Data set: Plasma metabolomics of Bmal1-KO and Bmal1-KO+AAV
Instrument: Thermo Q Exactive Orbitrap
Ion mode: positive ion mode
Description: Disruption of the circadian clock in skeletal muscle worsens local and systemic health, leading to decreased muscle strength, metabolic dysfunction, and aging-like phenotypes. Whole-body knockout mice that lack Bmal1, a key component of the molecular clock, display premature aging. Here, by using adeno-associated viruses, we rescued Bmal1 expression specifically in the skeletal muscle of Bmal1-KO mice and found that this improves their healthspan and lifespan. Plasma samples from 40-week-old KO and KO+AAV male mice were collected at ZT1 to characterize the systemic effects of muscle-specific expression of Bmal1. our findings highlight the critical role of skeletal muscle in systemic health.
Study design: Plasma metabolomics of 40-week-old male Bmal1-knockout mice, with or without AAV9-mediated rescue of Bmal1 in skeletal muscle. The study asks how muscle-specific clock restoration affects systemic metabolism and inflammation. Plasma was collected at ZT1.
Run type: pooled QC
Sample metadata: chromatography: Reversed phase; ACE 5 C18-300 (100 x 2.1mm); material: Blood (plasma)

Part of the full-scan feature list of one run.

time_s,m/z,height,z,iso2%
520,145.122,1.3e5,1,-
520,81.521,1.3e5,-,-
520,348.721,2.5e4,-,-
521,127.112,2.1e5,1,-
521,207.159,2.5e4,-,-
523,257.146,4.4e4,-,-
524,125.096,1.6e5,-,-
524,127.075,1.1e5,-,-
524,313.070,5.9e4,-,-
524,489.168,5.7e4,-,-
524,90.507,3.5e4,-,-
524,228.990,3.4e4,-,-
524,135.042,3.1e4,-,-
524,197.040,2.5e4,-,-
524,220.003,2.5e4,-,-
524,138.514,2.4e4,-,-
524,190.002,2.3e4,-,-
524,738.222,2.2e4,-,-
524,248.956,2.1e4,-,-
524,200.016,1.8e5,1,5
524,74.024,1.5e5,-,-
524,130.024,1.0e5,-,-
524,278.060,8.1e4,-,-
524,141.532,7.5e4,-,-
524,276.951,6.8e4,-,-
524,272.052,6.2e4,-,-
524,511.150,6.1e4,1,-
524,213.018,5.1e4,-,-
524,197.007,5.0e4,-,-
524,248.147,4.6e4,-,-
524,128.107,3.8e4,-,-
524,129.007,3.5e4,-,-
524,150.022,3.2e4,-,-
524,170.034,3.0e4,-,-
524,318.049,2.7e4,-,-
524,127.526,2.7e4,-,-
524,201.050,2.5e4,-,-
524,157.060,2.2e4,-,-
524,232.961,2.1e4,-,-
524,175.013,2.1e4,-,-
524,181.083,1.1e5,-,-
524,147.018,6.9e4,-,-
524,247.997,5.4e4,-,-
524,505.133,4.1e4,1,-
524,158.526,2.8e4,-,-
524,527.115,2.3e4,-,-
525,379.247,3.6e4,-,-
525,92.523,2.4e4,-,-
525,533.131,2.3e4,-,-
525,283.115,3.1e4,-,-
525,95.086,6.2e4,-,-
525,159.101,5.1e4,-,-
525,199.095,2.9e4,-,-
527,285.130,4.3e4,-,-
527,301.104,2.1e4,-,-
527,175.096,5.8e4,-,-
528,401.261,2.5e4,2,-
529,90.507,2.7e4,-,-
529,79.018,1.2e5,-,-
530,114.558,2.5e4,-,-
530,123.049,2.2e4,-,-
531,131.106,2.2e4,-,-
532,267.156,3.1e4,-,-
532,102.013,2.2e4,-,-
532,181.099,3.3e4,-,-
532,361.190,2.9e4,1,-
533,271.114,6.3e4,-,-
533,259.089,2.7e4,-,-
533,287.088,4.5e4,1,-
534,81.521,1.3e5,-,-
534,217.179,5.4e4,-,-
534,122.547,2.1e5,-,-
534,190.071,4.7e4,-,-
534,149.045,7.8e4,-,-
534,167.055,9.0e4,-,-
536,137.132,9.5e4,1,-
536,90.507,3.1e4,-,-
537,331.108,1.7e5,1,-
537,309.126,9.0e4,1,-
537,347.082,7.4e4,1,17
537,219.195,4.0e4,-,-
537,285.130,2.8e4,-,-
539,281.149,1.8e5,1,-
540,155.070,4.6e4,-,-
540,193.083,4.0e4,-,-
540,142.122,3.1e4,-,-
540,79.018,1.2e5,-,-
540,180.159,1.0e5,-,-
540,208.190,1.0e5,1,-
540,89.060,7.2e4,-,-
540,101.096,2.8e4,-,-
540,201.088,2.1e4,-,-
541,107.070,1.8e5,-,-
541,281.030,3.3e4,-,-
542,188.128,4.4e4,-,-
542,208.039,3.3e4,-,-
542,157.045,2.1e4,-,-
542,81.521,1.3e5,-,-
542,90.507,2.9e4,-,-
543,73.532,5.3e4,-,-
543,123.049,2.7e4,-,-
543,329.156,3.8e4,-,-
543,216.159,2.5e4,-,-
545,285.130,4.7e4,-,-
545,79.018,1.2e5,-,-
545,245.138,2.5e4,-,-
546,213.146,6.7e4,-,-
546,191.164,5.0e4,-,-
548,179.063,3.9e4,-,-
548,81.521,1.2e5,-,-
548,411.192,5.7e4,1,-
548,223.130,3.6e4,-,-
549,90.507,3.2e4,-,-
549,131.533,5.2e4,-,-
549,271.115,8.3e4,1,-
549,262.164,3.3e4,-,-
549,233.027,4.7e4,-,-
549,216.148,2.3e4,-,-
550,239.088,1.4e5,1,-
550,287.088,3.5e4,-,-
550,81.521,1.2e5,-,-
550,218.110,3.0e4,-,-
550,309.226,3.5e4,-,-
550,331.208,2.5e4,-,-
551,90.507,3.0e4,-,-
551,301.104,2.2e4,-,-
552,285.130,4.9e4,-,-
552,311.146,2.1e4,-,-
553,153.054,7.2e4,-,-
553,184.122,5.5e4,2,-
553,208.039,5.5e4,-,-
553,131.533,5.0e4,-,-
554,81.521,1.1e5,-,-
554,90.507,3.0e4,-,-
554,225.110,2.3e4,-,-
554,241.177,5.3e4,-,-
555,201.184,8.3e4,1,-
555,232.169,2.4e4,-,-
555,79.018,1.1e5,-,-
555,258.129,4.2e4,-,-
555,236.147,5.5e4,-,-
555,235.094,2.6e4,-,-
555,207.159,4.2e4,-,-
557,209.115,5.5e4,-,-
558,187.133,4.2e4,-,-
559,207.099,7.1e4,1,-
559,111.522,2.6e4,-,-
559,202.143,6.8e4,1,-
559,230.174,3.7e4,-,-
559,133.032,1.6e5,1,4
559,262.989,2.8e4,-,-
560,73.029,8.2e4,-,-
560,81.521,1.4e5,-,-
560,131.533,7.8e4,-,-
560,208.039,4.4e4,-,-
560,132.531,3.4e4,-,-
560,90.507,3.0e4,-,-
560,237.117,2.6e4,-,-
560,201.112,1.1e5,1,-
560,218.138,2.3e4,-,-
561,81.521,1.1e5,-,-
562,187.078,4.6e4,-,-
562,329.156,3.1e4,-,-
563,79.018,1.0e5,-,-
563,252.139,2.4e4,-,-
564,73.532,4.5e4,-,-
564,269.136,2.9e4,-,-
565,131.533,7.2e4,-,-
565,177.127,5.6e4,-,-
565,208.039,4.2e4,-,-
565,130.521,3.4e4,-,-
565,90.507,3.3e4,-,-
565,158.040,3.1e4,-,-
565,237.061,2.5e4,-,-
565,275.126,2.3e4,-,-
565,293.027,2.2e4,-,-
565,277.053,1.5e5,1,8
565,81.521,1.4e5,-,-
565,235.132,6.0e4,-,-
566,155.060,2.9e4,-,-
566,171.101,2.0e5,1,-
566,189.112,1.5e5,1,-
568,90.507,2.8e4,-,-
568,476.191,5.1e4,1,-
569,411.192,4.8e4,1,-
570,137.096,5.1e4,-,-
570,195.099,8.2e4,1,-
571,109.101,2.1e5,1,-
571,173.117,1.4e5,1,-
571,73.532,5.4e4,-,-
571,81.521,1.4e5,-,-
571,90.507,3.3e4,-,-
572,239.161,1.2e5,1,-
572,79.018,9.3e4,-,-
573,81.521,1.3e5,-,-
573,179.104,7.9e4,-,-
573,157.122,2.0e5,1,-
573,193.131,3.1e4,-,-
574,90.507,2.8e4,-,-
574,79.018,1.1e5,-,-
574,159.138,3.0e4,-,-
576,241.068,2.2e4,-,-
576,81.521,1.2e5,-,-
576,73.532,4.8e4,-,-
576,201.112,4.1e4,-,-
576,191.127,3.9e4,-,-
576,236.112,2.6e4,-,-
577,251.125,2.9e4,-,-
577,81.521,1.5e5,-,-
577,251.161,1.0e5,1,-
577,211.169,6.3e4,1,-
579,81.521,1.5e5,-,-
579,198.148,3.8e4,-,-
579,216.159,3.3e4,-,-
580,496.157,3.0e4,-,-
580,474.175,7.6e4,1,-
580,267.120,2.4e4,-,-
581,255.099,2.1e4,-,-
582,90.507,3.2e4,-,-
582,239.125,8.2e4,1,-
583,174.185,2.3e4,-,-
584,142.094,3.7e4,-,-
584,159.101,3.3e4,-,-
585,81.521,1.4e5,-,-
585,111.044,2.8e4,-,-
585,404.242,8.3e4,1,-
586,81.521,1.5e5,-,-
586,114.558,3.2e4,-,-
587,227.127,3.3e4,-,-
587,89.507,3.0e4,-,-
587,81.521,1.3e5,-,-
588,79.018,1.0e5,-,-
588,247.226,2.7e4,-,-
588,246.169,2.4e4,-,-
590,219.195,2.8e4,-,-
591,81.521,1.4e5,-,-
592,161.096,8.6e4,1,-
592,208.039,4.0e4,-,-
592,245.210,2.6e4,-,-
594,246.133,3.1e4,-,-
594,178.035,9.1e4,-,-
595,295.151,3.5e4,-,-
595,229.106,3.4e4,-,-
595,147.067,3.2e4,-,-
596,81.521,1.5e5,-,-
597,146.060,2.1e4,-,-
597,147.062,2.1e4,-,-
597,111.081,2.1e5,1,-
597,207.099,8.6e4,1,-
597,247.226,3.4e4,-,-
598,167.106,1.7e5,1,-
598,202.143,9.7e4,1,-
598,230.174,6.0e4,1,-
598,216.159,2.9e4,-,-
598,223.073,2.2e4,-,-
598,233.078,2.3e5,1,-
598,211.096,6.9e4,1,-
598,186.120,2.6e4,-,-
599,149.059,8.8e4,1,-
599,135.080,7.3e4,1,-
599,173.153,2.9e4,-,-
600,100.033,8.4e4,-,-
601,90.507,3.1e4,-,-
601,81.521,1.5e5,-,-
601,201.148,2.2e4,-,-
602,215.127,1.2e5,1,-
602,79.018,8.7e4,-,-
602,237.109,3.3e4,-,-
602,111.044,2.8e4,-,-
602,253.142,4.5e4,1,-
602,293.135,3.1e4,-,-
603,295.151,2.8e4,-,-
603,162.067,2.6e4,-,-
603,203.127,1.4e5,1,-
603,101.096,2.3e4,-,-
604,73.532,5.3e4,-,-
604,171.138,1.7e5,1,-
604,79.018,8.6e4,-,-
604,154.130,2.3e4,-,-
605,79.018,9.0e4,-,-
606,81.521,1.4e5,-,-
606,83.086,4.7e4,-,-
606,175.169,9.6e4,1,-
606,157.158,6.2e4,1,-
607,90.507,3.0e4,-,-
608,200.200,7.9e4,1,-
609,81.521,1.4e5,-,-
610,141.127,1.2e5,1,-
610,223.169,4.1e4,-,-
610,232.154,2.1e4,-,-
610,201.112,6.4e4,-,-
610,218.138,3.3e4,-,-
610,183.101,1.7e5,1,-
610,143.064,1.3e5,1,-
610,377.185,3.3e4,1,-
611,152.016,4.3e4,-,-
611,125.053,3.0e4,-,-
611,283.007,3.9e4,-,-
611,245.210,2.9e4,-,-
611,244.190,2.9e4,-,-
611,263.063,4.2e4,-,-
611,255.012,3.2e4,-,-
611,111.044,2.6e4,-,-
611,142.056,2.5e4,-,-
612,199.132,1.1e5,1,-
612,230.174,5.1e4,-,-
612,221.114,5.9e4,-,-
612,212.164,4.1e4,-,-
612,114.558,4.5e4,-,-
612,123.049,3.9e4,-,-
613,73.532,5.4e4,-,-
613,90.507,3.1e4,-,-
614,216.195,3.2e4,-,-
614,238.177,3.1e4,-,-
614,255.122,5.0e4,-,-
614,133.101,3.7e4,-,-
614,349.257,2.1e4,-,-
614,209.115,8.2e4,-,-
615,187.132,2.3e5,1,-
615,123.117,8.6e4,1,-
615,361.190,2.8e4,-,-
616,90.507,3.3e4,-,-
616,201.094,2.9e4,-,-
616,216.159,4.9e4,-,-
616,191.104,4.4e4,-,-
616,119.085,4.0e4,-,-
616,162.076,3.6e4,-,-
616,73.532,5.7e4,-,-
616,89.507,3.0e4,-,-
617,394.222,4.4e4,1,-
617,399.177,3.9e4,1,-
617,191.164,2.8e4,-,-
617,79.018,8.5e4,-,-
617,352.192,5.4e4,1,-
617,330.206,2.7e4,1,-
618,269.208,4.1e4,-,-
618,229.216,5.6e4,1,-
618,237.109,4.8e4,-,-
618,260.185,2.5e4,-,-
618,247.226,2.4e4,-,-
619,225.111,3.3e4,-,-
619,111.044,2.5e4,-,-
619,241.143,3.5e4,-,-
620,223.131,3.8e4,-,-
621,90.507,3.4e4,-,-
621,197.117,6.8e4,-,-
621,215.127,5.5e4,-,-
621,241.177,5.4e4,-,-
621,219.195,4.8e4,-,-
621,232.154,4.0e4,-,-
621,162.076,3.3e4,-,-
621,97.992,2.2e4,-,-
622,251.091,2.9e4,-,-
623,311.145,2.9e4,-,-
623,89.507,2.8e4,-,-
624,85.065,3.2e4,-,-
624,191.164,2.1e5,1,-
624,213.146,1.7e5,1,-
624,115.112,4.7e4,-,-
625,79.018,9.1e4,-,-
625,349.257,2.3e4,-,-
626,188.164,3.9e4,-,-
626,90.507,2.7e4,-,-
626,193.119,1.2e5,-,-
627,81.521,1.8e5,-,-
627,94.546,1.0e5,-,-
627,73.532,6.1e4,-,-
627,123.049,4.6e4,-,-
627,114.558,4.5e4,-,-
627,111.044,3.0e4,-,-
627,245.210,2.2e4,-,-
629,90.507,3.0e4,-,-
630,79.018,7.5e4,-,-
631,81.521,1.8e5,-,-
631,73.532,6.7e4,-,-
632,79.018,8.8e4,-,-
632,81.521,1.6e5,-,-
632,114.558,4.2e4,-,-
633,111.044,2.8e4,-,-
634,172.141,3.2e4,-,-
634,251.162,5.0e4,-,-
634,193.120,7.7e4,-,-
634,90.507,3.2e4,-,-
635,237.147,8.2e4,1,-
636,173.153,3.4e4,-,-
636,73.532,5.0e4,-,-
637,81.521,1.5e5,-,-
637,90.507,3.2e4,-,-
637,199.132,1.1e5,1,-
638,217.143,1.9e5,1,-
639,81.521,1.6e5,-,-
639,144.138,2.7e4,-,-
639,83.038,4.1e4,-,-
640,395.237,2.6e4,2,-
640,81.521,1.5e5,-,-
640,229.143,1.4e5,1,-
640,251.125,4.0e4,-,-
641,123.080,1.8e5,-,-
641,79.018,8.5e4,-,-
641,315.083,7.9e4,1,-
